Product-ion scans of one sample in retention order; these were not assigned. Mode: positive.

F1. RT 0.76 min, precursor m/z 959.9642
strong (>30%): 825.9719 957.9912 959.9707
medium (5-30%): 357.9136 359.2581 377.2636 381.4102 467.9357 522.4097 579.9635 668.4863 677.9944 685.2314 806.9468

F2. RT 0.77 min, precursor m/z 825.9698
strong (>30%): 825.9609
medium (5-30%): 243.9040 263.8915 271.9489 358.9018 451.9473 469.9034 471.9074 581.9448 620.1436 660.6776 677.9589 693.9537 694.0042

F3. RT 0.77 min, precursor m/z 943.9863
strong (>30%): 943.9974
medium (5-30%): 625.4546 824.5335 868.8770 924.9642
weak (<5%): 267.0787 396.9803 732.7805

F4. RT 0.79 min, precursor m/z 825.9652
strong (>30%): 825.9681
medium (5-30%): 188.0745 243.8966 244.8781 245.8788 263.8995 329.1528 337.9076 467.9319 470.9058 581.9369 603.7327 693.9293 695.9383

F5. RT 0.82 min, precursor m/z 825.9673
strong (>30%): 825.9653
medium (5-30%): 189.0452 218.9703 229.9264 245.8943 267.8578 465.4182 521.0062 622.0242 693.9500 765.0125 807.4801
weak (<5%): 265.8903 350.9667

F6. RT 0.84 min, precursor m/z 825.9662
strong (>30%): 825.9679
medium (5-30%): 201.9213 205.0998 232.9180 243.8999 250.9264 263.8990 339.9008 339.9315 341.9290 431.9468 469.9091 581.9545 622.0294

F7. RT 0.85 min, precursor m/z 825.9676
strong (>30%): 825.9675
medium (5-30%): 175.9867 245.8945 357.8840 559.9178 581.9354 582.9611 622.0131 622.0385 693.9448
weak (<5%): 311.9452 317.8934 319.9342 454.9409

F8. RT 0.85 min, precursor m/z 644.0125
strong (>30%): 644.0118
medium (5-30%): 382.2806 505.7678 605.1193 627.1059

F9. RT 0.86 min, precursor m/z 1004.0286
strong (>30%): 943.9891 944.9896
medium (5-30%): 412.0988 666.7292 922.0264 943.8986
weak (<5%): 373.0456 650.7407 682.5557 870.9175 939.3016 946.0106

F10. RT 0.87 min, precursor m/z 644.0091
strong (>30%): 644.0150
medium (5-30%): 136.0112 249.0629 326.0522 332.9453 546.0994 563.2010
weak (<5%): 253.0232 639.5763 640.5276

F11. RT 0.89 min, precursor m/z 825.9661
strong (>30%): 825.9703
medium (5-30%): 188.0622 245.9015 337.8969 357.9041 469.9142 561.9045 581.9105 622.0270 695.9415
weak (<5%): 227.9312 229.9230 317.9306 409.9312

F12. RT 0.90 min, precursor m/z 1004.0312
strong (>30%): 943.9985
medium (5-30%): 379.2267 517.0175 580.0986 622.0163 802.0301 944.9708 946.0066
weak (<5%): 403.9135 551.7794 596.9926 686.9295 881.9634 922.0167

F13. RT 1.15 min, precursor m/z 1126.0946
strong (>30%): 205.0970
medium (5-30%): 159.0910 188.0620 189.0680 206.1023 207.1053 221.0982 728.5712 922.0111
weak (<5%): 219.1488 227.0828 249.0344 922.9661 943.9753

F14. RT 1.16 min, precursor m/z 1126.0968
strong (>30%): 188.0704 205.0976
medium (5-30%): 206.0974 922.0082
weak (<5%): 189.0708 207.0990 279.8791 283.1157 285.1530 410.1467 424.0182 789.9528 923.0377 943.9836

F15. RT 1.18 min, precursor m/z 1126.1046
strong (>30%): 188.0680 205.0941
medium (5-30%): 189.0664 206.0748 206.1003 316.1233 553.3540 628.7489 921.9139 921.9896 922.0271 923.0301
weak (<5%): 201.0885 283.1088

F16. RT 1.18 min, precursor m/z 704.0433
strong (>30%): 644.0101
medium (5-30%): 386.9683 398.8124 410.2458 430.8326 601.9567 645.0408
weak (<5%): 228.7947

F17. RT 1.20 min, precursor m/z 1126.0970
strong (>30%): 205.0961
medium (5-30%): 159.0862 188.0705 189.0742 922.0142
weak (<5%): 89.0427 206.0974 299.0372 411.9252 476.9350 790.0032 923.0241 1041.9977 1053.8971

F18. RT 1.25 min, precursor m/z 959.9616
strong (>30%): 957.9945 959.9686
medium (5-30%): 209.0430 249.0674 321.9095 337.1143 366.9322 434.0209 449.9185 559.9279 565.9423 581.8916 635.9063 957.7996

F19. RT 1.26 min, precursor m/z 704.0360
strong (>30%): 644.0184
medium (5-30%): 314.8950 461.9082 476.0072 565.0169 645.0110 645.0588 648.7576
weak (<5%): 326.8072 420.0309

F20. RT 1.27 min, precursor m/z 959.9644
strong (>30%): 957.9032 957.9891 959.9600
medium (5-30%): 249.0591 331.1989 438.9515 467.9279 478.9612 601.9449 639.9636 690.8741 790.0000 791.1432 869.9987

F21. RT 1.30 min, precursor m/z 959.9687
strong (>30%): 957.9979 959.9567
medium (5-30%): 247.0826 340.1989 424.4853 438.9762 467.9125 481.4776 488.1763 564.9366 602.5999 621.9165 693.9442 825.8968

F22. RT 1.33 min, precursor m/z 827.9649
strong (>30%): 622.0303 825.9692 827.9662
medium (5-30%): 188.0684 205.0928 245.8903 256.9764 337.8963 558.0777 623.0385 693.9441
weak (<5%): 193.9431 307.9659 500.3972

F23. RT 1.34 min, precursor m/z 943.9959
strong (>30%): 433.9402 451.9957 454.9288 487.0901 513.8991 672.9426 789.9688 928.4163
medium (5-30%): 902.3858

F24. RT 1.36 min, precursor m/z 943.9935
strong (>30%): 943.9880
medium (5-30%): 228.0989 374.9302 390.9351 429.9514 572.7675
weak (<5%): 251.1185 538.0238 569.0533 621.9294 640.0872 678.9888 789.9789 790.9761

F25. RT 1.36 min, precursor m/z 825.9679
strong (>30%): 205.0939 622.0326 825.9653
medium (5-30%): 188.0675 206.0969 250.8825 329.9526 358.9478 451.9091 540.0164 581.9305 623.0255 693.9483 822.0245

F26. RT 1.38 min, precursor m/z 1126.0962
strong (>30%): 188.0705 205.0958
medium (5-30%): 189.0713 206.0992 922.0045 923.0181
weak (<5%): 146.0619 207.1069

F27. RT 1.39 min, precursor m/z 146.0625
strong (>30%): 146.0593
medium (5-30%): 128.9487 140.0560

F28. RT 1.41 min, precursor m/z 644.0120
strong (>30%): 644.0156
medium (5-30%): 262.8283 623.0368
weak (<5%): 188.0728 244.8739 325.2046 627.5797

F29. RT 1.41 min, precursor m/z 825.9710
strong (>30%): 622.0319 825.9666
medium (5-30%): 188.0653 205.0943 229.9306 245.8889 248.9140 355.9063 469.9238 496.0074 579.9335 581.9442 623.0419 693.9352

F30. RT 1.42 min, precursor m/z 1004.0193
strong (>30%): 944.0115
medium (5-30%): 80.9451 83.0253 393.2981 555.2721 624.9976 943.4357 943.6896 943.8851 944.9666 945.0167 945.9891
weak (<5%): 251.1608 894.0296

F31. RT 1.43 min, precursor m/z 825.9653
strong (>30%): 825.9619
medium (5-30%): 188.0652 247.8884 257.9445 263.8977 297.0804 327.9632 357.9350 449.9330 469.9226 581.9395 622.0316 693.9551 822.0180

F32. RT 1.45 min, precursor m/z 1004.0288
strong (>30%): 943.9844 945.0012
medium (5-30%): 80.9499 322.9065 675.5872 735.9048 943.7802 943.9072 944.8353 945.9817
weak (<5%): 265.1416 424.4870 477.1796 964.1463

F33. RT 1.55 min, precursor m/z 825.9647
strong (>30%): 825.9698
medium (5-30%): 245.8957 247.8887 275.9124 581.9282 693.9525 695.9354
weak (<5%): 236.9630 244.8484 302.9802 337.9509 478.9109 489.9328 694.9518

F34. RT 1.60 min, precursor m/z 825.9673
strong (>30%): 825.9705
medium (5-30%): 149.1833 243.9047 265.8997 336.8858 469.9262 693.9523 822.0184
weak (<5%): 264.8829 305.9198 337.9079 414.6516 471.7901 675.8448

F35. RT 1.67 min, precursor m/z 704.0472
strong (>30%): 644.0087
medium (5-30%): 247.0040 265.8741 335.0810 393.0024 453.0699 502.8597 508.3289 566.2223 643.9345 645.0129 656.2548
weak (<5%): 648.3098 702.0376

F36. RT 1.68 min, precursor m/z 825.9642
strong (>30%): 825.9673
medium (5-30%): 335.9134 337.8955 357.9173 469.9102 581.9340
weak (<5%): 263.9015 266.8782 273.9674 471.9132 522.0469 574.0894 582.9242 693.9616

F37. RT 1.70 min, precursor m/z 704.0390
strong (>30%): 644.0110 645.0503
medium (5-30%): 221.0760 355.1702 445.1828 477.1007 488.2766 586.0293 602.0054 643.9011 645.0102
weak (<5%): 285.1683

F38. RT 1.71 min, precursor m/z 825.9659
strong (>30%): 825.9731
medium (5-30%): 245.8907 263.8925 266.8715 266.8846 336.8574 359.9001 362.8852 431.9515 561.9320 581.9278 693.9497 694.9245 695.9386

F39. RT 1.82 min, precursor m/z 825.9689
strong (>30%): 825.9661
medium (5-30%): 228.9095 245.8944 246.9028 263.8975 264.1330 317.9482 357.9082 358.8951 469.9220 565.0954 581.9043 582.9435 693.9521

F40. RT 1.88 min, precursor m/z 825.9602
strong (>30%): 825.9713
medium (5-30%): 228.9100 238.9481 245.8942 264.8863 277.9566 337.9064 354.8858 355.9252 378.8872 581.9460 582.9553 821.9865 823.0321

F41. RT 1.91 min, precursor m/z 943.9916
strong (>30%): 943.9940
medium (5-30%): 269.1017 320.2070 328.1205 387.9400 400.9494 442.9463
weak (<5%): 317.1120 337.2101 343.0396 455.9981 545.9616 677.9887 681.2551

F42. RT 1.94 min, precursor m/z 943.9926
strong (>30%): 943.9930
medium (5-30%): 380.0660 423.8322 430.9601 465.0127 902.0062
weak (<5%): 192.8144 274.1014 309.9631 566.9221 586.0256 637.9442 698.3420 933.9295

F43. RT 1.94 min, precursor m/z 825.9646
strong (>30%): 825.9652
medium (5-30%): 245.8957 263.8979 265.9016 283.1096 477.9683 581.9363 583.9064 693.9397 695.9437
weak (<5%): 357.9159 557.9646 582.0115 607.0103

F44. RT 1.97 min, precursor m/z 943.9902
strong (>30%): 943.9909
medium (5-30%): 229.9239 283.1035 296.0974 385.0163 421.9996 451.9581 539.9938 597.0267 601.8800 716.0055 767.1921 902.0330 927.8488

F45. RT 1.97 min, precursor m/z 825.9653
strong (>30%): 825.9667
medium (5-30%): 161.0307 243.8872 245.8897 283.1096 337.9007 359.9561 433.9557 437.9474 441.2408 536.1149 581.9420 582.9380 695.9573

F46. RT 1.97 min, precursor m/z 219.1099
strong (>30%): 219.1130
medium (5-30%): 144.0854 176.9894 194.9427 200.8822

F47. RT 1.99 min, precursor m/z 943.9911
strong (>30%): 943.9886
medium (5-30%): 338.0824 368.9699 397.0660 421.0914 426.0345 564.0757 612.9752 677.9721 683.3416 718.2094 739.1240 760.9079 790.0081

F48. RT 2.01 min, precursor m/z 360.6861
strong (>30%): 110.0714 116.0680 129.1027 176.1237 226.1114 245.1255 281.1395 333.0472 360.6812
medium (5-30%): 194.9687 208.1575 299.0756 319.1554 355.1548

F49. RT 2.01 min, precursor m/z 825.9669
strong (>30%): 825.9642
medium (5-30%): 201.9178 237.9396 245.8984 247.8844 266.8946 286.0671 306.0980 337.8984 338.8887 345.0810 449.9143 581.9115 693.9507

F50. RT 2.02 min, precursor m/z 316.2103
strong (>30%): 197.1328 316.2134
medium (5-30%): 98.0604 129.1023 147.0753 173.1225 182.0502 208.1575 216.1234 225.9956 226.1542 227.1230 240.9937

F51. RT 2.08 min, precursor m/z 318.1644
strong (>30%): 300.1683
medium (5-30%): 125.0690 155.0857 171.0747 196.9400 226.1261 244.1743 245.0732 245.1058 245.1299 251.0672 254.1224 286.1696 291.0685

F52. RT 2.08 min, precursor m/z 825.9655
strong (>30%): 825.9742
medium (5-30%): 202.0852 245.8369 245.8843 265.8977 339.8985 449.9195 469.9124 565.9651 581.9364 582.9230 584.8431 673.9347 693.9783

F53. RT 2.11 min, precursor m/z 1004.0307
strong (>30%): 356.0744 943.9864
medium (5-30%): 236.1002 245.8889 259.0111 319.9416 446.7757 491.0612 543.4978 695.1915 786.2489 881.9626 911.2350 944.9908

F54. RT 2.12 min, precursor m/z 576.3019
strong (>30%): 217.1173 235.1177 266.1217 314.1687
medium (5-30%): 195.1164 259.1251 300.1543 315.1771 363.1758 380.1818 404.1598 460.2395 500.2468 576.3094

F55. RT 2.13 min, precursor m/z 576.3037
strong (>30%): 217.1177 235.1195 266.1244 314.1717
medium (5-30%): 195.1107 207.1211 315.1770 363.1815 391.1732 459.2426 474.2042 517.2545 524.3052 573.3198

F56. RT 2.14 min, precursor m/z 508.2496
strong (>30%): 508.2482
medium (5-30%): 110.0710 203.7710 227.1089 267.0144 274.0999 349.0134 391.1997 419.1981 445.2808
weak (<5%): 209.0973 247.1192 282.1292 309.1717

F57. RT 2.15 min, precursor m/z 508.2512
strong (>30%): 299.0589 314.1634 391.2016 508.2474
medium (5-30%): 125.0524 229.0735 247.0421 254.1554 278.9664 385.2260 391.1654 419.2108 449.8724 490.1861

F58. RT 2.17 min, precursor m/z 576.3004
strong (>30%): 217.1208 235.1195 266.1226 314.1678
medium (5-30%): 110.0706 115.0852 195.1141 218.1161 249.0989 300.1406 327.1562 363.1748 573.3094 576.2982

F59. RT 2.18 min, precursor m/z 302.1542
strong (>30%): 227.0986 302.1533
medium (5-30%): 86.0926 101.0676 118.0842 136.0769 169.1351 170.1360 197.1242 233.1210 258.2499 260.9630 284.0991 284.1937

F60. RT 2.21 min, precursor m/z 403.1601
strong (>30%): 120.0703 175.0160 198.1839 217.1243 243.1248 244.1254 259.1349 269.1486 297.9663 317.1932 320.1019 324.1277 386.1306 397.9958

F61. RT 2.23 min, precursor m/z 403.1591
strong (>30%): 403.1579
medium (5-30%): 129.0998 200.0055 235.1071 236.1031 250.1044 262.0212 291.0261 311.1251 318.9957 340.1939 341.2339 352.2027 371.1351

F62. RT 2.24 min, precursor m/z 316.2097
strong (>30%): 316.2104
medium (5-30%): 102.0865 123.1092 147.0773 201.1189 215.1517 227.1052 237.0258 237.0573 309.1896
weak (<5%): 244.1661 279.2776

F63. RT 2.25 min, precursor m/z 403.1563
strong (>30%): 403.1532
medium (5-30%): 162.0958 163.1038 166.1061 175.0354 252.0898 253.0373 288.0732 337.2061 342.2337 345.0333 383.2332 401.2266
weak (<5%): 134.9742

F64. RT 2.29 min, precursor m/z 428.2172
strong (>30%): 217.1180 269.1083 296.1584 314.1717 397.1619
medium (5-30%): 101.0661 104.0560 199.1019 235.1176 241.1108 252.0830 266.1267 315.1754 380.1645

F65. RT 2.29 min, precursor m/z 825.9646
strong (>30%): 825.9546
medium (5-30%): 208.1084 229.9231 245.8817 247.9246 265.8979 463.0691 523.9470 543.9741 581.9177 682.9293 693.8815 693.9321 695.9461

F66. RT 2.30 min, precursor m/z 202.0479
strong (>30%): 202.0485
medium (5-30%): 157.1042 161.0944

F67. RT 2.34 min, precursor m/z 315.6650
strong (>30%): 102.0541 116.0778 120.0791 129.1011 130.0524 130.1022 186.1089 198.1308 201.1245 227.0940 240.1334 244.1262 245.1264 272.1549

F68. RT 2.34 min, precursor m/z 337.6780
strong (>30%): 143.1193 171.1116 244.1249
medium (5-30%): 84.0431 102.0531 165.0643 185.1339 216.8342 227.0915 228.1154 244.0810 256.1101 329.1319 335.9062

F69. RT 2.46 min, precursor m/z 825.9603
strong (>30%): 825.9650
medium (5-30%): 245.9094 252.9371 266.8818 273.8928 325.9364 337.9010 436.0898 466.1855 581.9344 611.2325 693.9269 807.9124 823.0368

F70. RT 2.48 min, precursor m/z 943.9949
strong (>30%): 943.9917
medium (5-30%): 251.1756 284.1465 377.1928 398.1381 424.4679 460.2407 466.1283 486.8374 522.3033 531.1296 672.3290 736.0569 934.4266

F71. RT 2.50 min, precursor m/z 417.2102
strong (>30%): 263.1375 302.1488
medium (5-30%): 101.0713 116.0741 120.0812 181.0976 255.0620 274.1517 275.1648 303.1484 305.2350 307.1064 377.1279 399.1613

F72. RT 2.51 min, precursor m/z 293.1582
strong (>30%): 233.1213
medium (5-30%): 82.0233 83.0249 120.0782 155.1411 211.1351 235.0770 235.1641 251.1317 267.1042 269.0505 270.8819 276.1481 281.1812

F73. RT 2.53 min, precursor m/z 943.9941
strong (>30%): 943.9968
medium (5-30%): 317.1018 349.1157 494.2742 592.6143 619.2202 640.8231 908.4399
weak (<5%): 398.2129 399.2214 460.0843 509.7288 609.8403 724.0107

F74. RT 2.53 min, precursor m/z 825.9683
strong (>30%): 825.9651
medium (5-30%): 246.9291 319.0417 335.9085 337.9127 357.9138 449.9142 469.9178 474.2188 558.9811 581.9319 673.9167 693.9258 695.9452

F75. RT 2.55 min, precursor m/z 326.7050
strong (>30%): 244.1245
medium (5-30%): 84.0833 86.0971 126.1039 170.1353 185.1651 186.1726 211.1392 213.1539 227.0933 244.0858 245.1357 285.2797 310.2028

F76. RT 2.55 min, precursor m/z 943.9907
strong (>30%): 943.9844
medium (5-30%): 186.1247 233.1254 279.0866 284.1263 300.1571 397.1998 398.1956 399.1798 533.0643 557.7023 750.8536 789.9657 831.4653

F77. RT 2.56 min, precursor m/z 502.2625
strong (>30%): 120.0788 240.1297 387.2048 502.2561
medium (5-30%): 84.0423 116.0766 210.1035 219.0819 221.1041 222.1236 244.1129 308.1812 341.1418 359.1992

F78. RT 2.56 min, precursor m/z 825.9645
strong (>30%): 825.9684
medium (5-30%): 183.9085 228.9283 232.9233 234.1330 263.9084 317.8957 339.8955 383.1800 577.8814 581.9313 583.9461 693.9487 695.9654

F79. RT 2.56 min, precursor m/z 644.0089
strong (>30%): 226.1150 472.2410 473.2412 642.3463 644.0135
medium (5-30%): 166.9177 340.1529 344.1441 355.1579 355.6699 391.1725 412.1465 502.2859 508.2378

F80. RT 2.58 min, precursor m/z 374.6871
strong (>30%): 167.0850 244.1619
medium (5-30%): 122.0464 185.0915 215.0630 217.1332 233.0906 244.1139 245.1318 245.1610 266.1580 285.1138 312.1479 342.1748

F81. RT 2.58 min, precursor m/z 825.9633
strong (>30%): 825.9674
medium (5-30%): 253.1174 305.9082 313.9026 320.9111 389.1854 403.8580 407.6712 437.9992 581.9326 628.4194 693.9332 769.9828 823.0718

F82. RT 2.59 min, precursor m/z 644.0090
strong (>30%): 472.2457 644.0177
medium (5-30%): 115.0885 224.9071 226.1181 229.1155 244.0882 252.1541 366.1692 392.1163 413.1576 525.2657 641.4072 642.1759

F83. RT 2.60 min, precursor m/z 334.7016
strong (>30%): 147.0764 183.1413 209.1313 211.1441 308.1971 331.1180
medium (5-30%): 103.0623 131.0520 159.0277 170.0461 249.1528 295.1029 313.1976 314.2339

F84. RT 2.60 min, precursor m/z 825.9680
strong (>30%): 825.9742
medium (5-30%): 236.9754 243.8981 245.8929 300.0604 427.9031 447.9331 469.9236 561.9230 581.9431 583.8514 584.1229 695.9388 724.0336

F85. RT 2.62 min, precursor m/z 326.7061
strong (>30%): 169.1323 185.1633 197.1282 244.1254
medium (5-30%): 125.1358 130.0481 164.9965 186.1696 213.1602 215.1413 245.1196 285.2897 303.2757 310.2253

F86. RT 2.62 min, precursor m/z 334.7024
strong (>30%): 120.0833 147.0733 211.1477 248.1233 303.1190 308.2032 333.1611
medium (5-30%): 86.0921 124.0350 221.0592 248.0909 249.1321 286.1274 331.1920

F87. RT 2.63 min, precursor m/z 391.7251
strong (>30%): 147.0787 200.1387 228.1329 308.1992
medium (5-30%): 176.0754 184.1513 198.1237 200.1177 215.1326 232.1043 248.0916 248.1301 329.0825 364.2099

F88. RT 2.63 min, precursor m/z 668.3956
strong (>30%): 555.3120 668.4039
medium (5-30%): 116.0745 183.1480 185.1531 211.1360 212.1434 217.1204 226.0805 308.1960 393.3012 504.3044 556.3254 557.3252

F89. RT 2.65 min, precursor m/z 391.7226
strong (>30%): 200.1394 228.1330
medium (5-30%): 101.0671 147.0775 155.1182 183.1101 201.1444 202.1385 211.1452 212.1039 229.1324 230.1136 248.1245 308.1991

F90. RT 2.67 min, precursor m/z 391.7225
strong (>30%): 147.0739 200.1377 228.1353
medium (5-30%): 126.0547 129.1061 149.0214 167.1200 170.0484 213.0869 231.1292 248.1221 304.1349 308.1953 366.2230

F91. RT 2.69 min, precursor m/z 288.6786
strong (>30%): 110.0722 116.0700 251.1455
medium (5-30%): 86.0665 86.0987 93.0445 117.0772 127.1513 178.1350 180.0711 183.1538 223.1544 247.0830 257.1321

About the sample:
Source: Staphylococcus aureus
Mass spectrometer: maXis
Preparation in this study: Extraction with 50/50 ethyl acetate/methanol, cleanup on Oasis HLB SPE cartridges (30 mg), LC-MS/MS on a maXis instrument.
Study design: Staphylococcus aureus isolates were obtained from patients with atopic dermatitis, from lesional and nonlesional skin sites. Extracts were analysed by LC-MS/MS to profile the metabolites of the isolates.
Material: bacterial isolate extract
Clinical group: atopic dermatitis
Extract: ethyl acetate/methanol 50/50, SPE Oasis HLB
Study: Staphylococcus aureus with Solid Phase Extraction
